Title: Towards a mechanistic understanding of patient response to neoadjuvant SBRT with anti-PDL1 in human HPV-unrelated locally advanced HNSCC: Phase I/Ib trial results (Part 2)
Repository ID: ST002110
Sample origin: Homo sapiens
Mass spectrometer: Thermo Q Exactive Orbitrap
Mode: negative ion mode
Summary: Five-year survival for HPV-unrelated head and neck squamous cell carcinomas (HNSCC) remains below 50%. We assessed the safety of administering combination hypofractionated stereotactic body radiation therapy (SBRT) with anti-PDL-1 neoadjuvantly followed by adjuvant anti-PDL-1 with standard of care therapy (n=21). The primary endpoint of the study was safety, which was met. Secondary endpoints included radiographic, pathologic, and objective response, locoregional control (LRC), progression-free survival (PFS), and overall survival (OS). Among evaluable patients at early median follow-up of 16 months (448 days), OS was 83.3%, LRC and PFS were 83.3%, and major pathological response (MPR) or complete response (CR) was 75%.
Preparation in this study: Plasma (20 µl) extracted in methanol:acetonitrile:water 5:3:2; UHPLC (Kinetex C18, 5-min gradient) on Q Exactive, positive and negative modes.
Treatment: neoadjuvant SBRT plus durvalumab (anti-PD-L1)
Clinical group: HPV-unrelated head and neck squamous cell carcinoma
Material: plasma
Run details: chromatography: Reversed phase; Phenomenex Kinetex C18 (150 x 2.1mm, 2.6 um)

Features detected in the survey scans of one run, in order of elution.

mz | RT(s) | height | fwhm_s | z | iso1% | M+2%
222.885 | 49 | 1.1e4 | 9 | - | - | -
108.901 | 49 | 9.6e3 | 10 | - | - | -
204.913 | 49 | 1.6e5 | 7 | - | - | -
188.938 | 49 | 1.4e5 | 5 | - | - | -
220.887 | 49 | 7.6e4 | 9 | - | - | -
122.966 | 49 | 6.7e4 | 10 | - | - | -
262.872 | 49 | 5.5e4 | 5 | - | - | -
166.956 | 49 | 4.0e4 | 10 | - | - | -
158.943 | 49 | 2.4e4 | 10 | - | - | -
288.896 | 49 | 2.3e4 | 4 | - | - | -
224.915 | 49 | 1.8e4 | 8 | - | - | -
392.881 | 49 | 1.8e4 | 4 | - | - | -
167.043 | 49 | 1.8e4 | 9 | - | - | -
138.998 | 49 | 1.6e4 | 5 | - | - | -
248.895 | 49 | 1.5e4 | 5 | - | - | -
304.870 | 50 | 1.0e4 | 2 | - | - | -
168.972 | 50 | 2.8e4 | 6 | - | - | -
184.967 | 50 | 1.7e4 | 9 | - | - | -
246.904 | 50 | 1.1e4 | 3 | - | - | -
280.882 | 50 | 8.3e3 | 3 | - | - | -
198.961 | 50 | 8.2e3 | 3 | - | - | -
182.988 | 51 | 3.2e4 | 9 | - | - | -
143.914 | 51 | 1.5e4 | 13 | - | - | -
174.917 | 51 | 1.0e4 | 7 | - | - | -
168.077 | 51 | 9.9e3 | 12 | - | - | -
129.018 | 51 | 9.3e3 | 23 | - | - | -
148.043 | 51 | 5.1e4 | 3 | - | - | -
154.927 | 51 | 2.8e4 | 16 | - | - | -
383.987 | 51 | 2.2e4 | 10 | - | - | -
240.889 | 51 | 1.7e4 | 9 | - | - | -
213.001 | 51 | 1.5e4 | 12 | - | - | -
72.968 | 51 | 1.4e4 | 10 | - | - | -
214.866 | 51 | 1.3e4 | 10 | - | - | -
236.861 | 51 | 1.2e4 | 6 | - | - | -
385.956 | 51 | 1.0e4 | 10 | - | - | -
409.975 | 51 | 9.1e3 | 9 | - | - | -
276.853 | 51 | 7.9e3 | 3 | - | - | -
176.909 | 51 | 7.9e3 | 9 | - | - | -
202.048 | 52 | 1.2e5 | 3 | - | - | -
248.054 | 52 | 8.3e4 | 3 | - | - | -
238.025 | 52 | 2.6e4 | 2 | - | - | -
218.022 | 52 | 2.6e4 | 2 | - | - | -
270.036 | 52 | 2.2e4 | 2 | - | - | -
242.041 | 52 | 2.2e4 | 2 | - | - | -
262.069 | 52 | 2.1e4 | 2 | - | - | -
264.028 | 52 | 2.1e4 | 2 | - | - | -
151.025 | 52 | 1.9e4 | 3 | - | - | -
132.922 | 52 | 1.8e4 | 4 | - | - | -
308.013 | 52 | 1.5e4 | 2 | - | - | -
135.030 | 52 | 3.1e4 | 3 | - | - | -
284.052 | 52 | 1.4e4 | 2 | - | - | -
163.039 | 52 | 9.6e3 | 4 | - | - | -
170.079 | 53 | 7.1e4 | 4 | - | - | -
212.090 | 53 | 4.5e4 | 3 | - | - | -
214.048 | 53 | 4.4e4 | 4 | - | - | -
238.067 | 53 | 3.8e4 | 3 | - | - | -
188.045 | 53 | 2.6e4 | 4 | - | - | -
214.069 | 53 | 2.0e4 | 4 | - | - | -
276.044 | 53 | 9.3e3 | 2 | - | - | -
182.930 | 53 | 3.9e4 | 9 | - | - | -
96.987 | 53 | 7.8e3 | 6 | - | - | -
116.958 | 54 | 7.4e4 | 10 | - | - | -
134.972 | 54 | 3.2e4 | 18 | - | - | -
138.940 | 54 | 2.9e4 | 10 | - | - | -
132.922 | 54 | 1.8e4 | 25 | - | - | -
90.934 | 54 | 1.8e4 | 8 | - | - | -
156.907 | 54 | 1.3e4 | 10 | - | - | -
74.992 | 54 | 9.3e3 | 9 | - | - | -
146.045 | 54 | 9.2e3 | 17 | - | - | -
198.904 | 54 | 8.1e3 | 7 | - | - | -
156.920 | 54 | 1.7e4 | 18 | - | - | -
136.961 | 54 | 1.5e4 | 11 | - | - | -
117.003 | 54 | 1.2e4 | 18 | - | - | -
189.002 | 54 | 6.8e3 | 12 | - | - | -
118.941 | 55 | 1.1e4 | 13 | - | - | -
82.016 | 55 | 1.1e4 | 40 | - | - | -
138.909 | 55 | 8.8e3 | 9 | - | - | -
139.039 | 55 | 9.7e3 | 8 | - | - | -
162.892 | 56 | 6.6e4 | 56 | - | - | -
227.056 | 56 | 2.2e4 | 7 | - | - | -
104.034 | 56 | 1.7e4 | 18 | - | - | -
286.997 | 56 | 1.4e4 | 10 | - | - | -
156.954 | 56 | 9.1e3 | 11 | - | - | -
289.995 | 56 | 7.9e3 | 44 | - | - | -
199.097 | 56 | 7.1e3 | 22 | - | - | -
189.007 | 56 | 6.2e3 | 6 | - | - | -
123.979 | 56 | 5.8e3 | 6 | - | - | -
330.034 | 56 | 5.4e3 | 3 | - | - | -
160.892 | 56 | 4.6e4 | 57 | - | - | -
159.893 | 56 | 4.3e4 | 54 | - | - | -
156.894 | 56 | 3.9e4 | 50 | - | - | -
137.891 | 56 | 3.2e4 | 15 | - | - | -
118.925 | 56 | 2.9e4 | 28 | - | - | -
344.005 | 56 | 2.9e4 | 18 | - | - | -
226.830 | 56 | 2.8e4 | 10 | - | - | -
164.894 | 56 | 2.7e4 | 51 | - | - | -
158.892 | 56 | 2.7e4 | 50 | - | - | -
161.893 | 56 | 2.4e4 | 57 | - | - | -
90.970 | 56 | 1.7e4 | 11 | - | - | -
192.022 | 56 | 1.5e4 | 19 | - | - | -
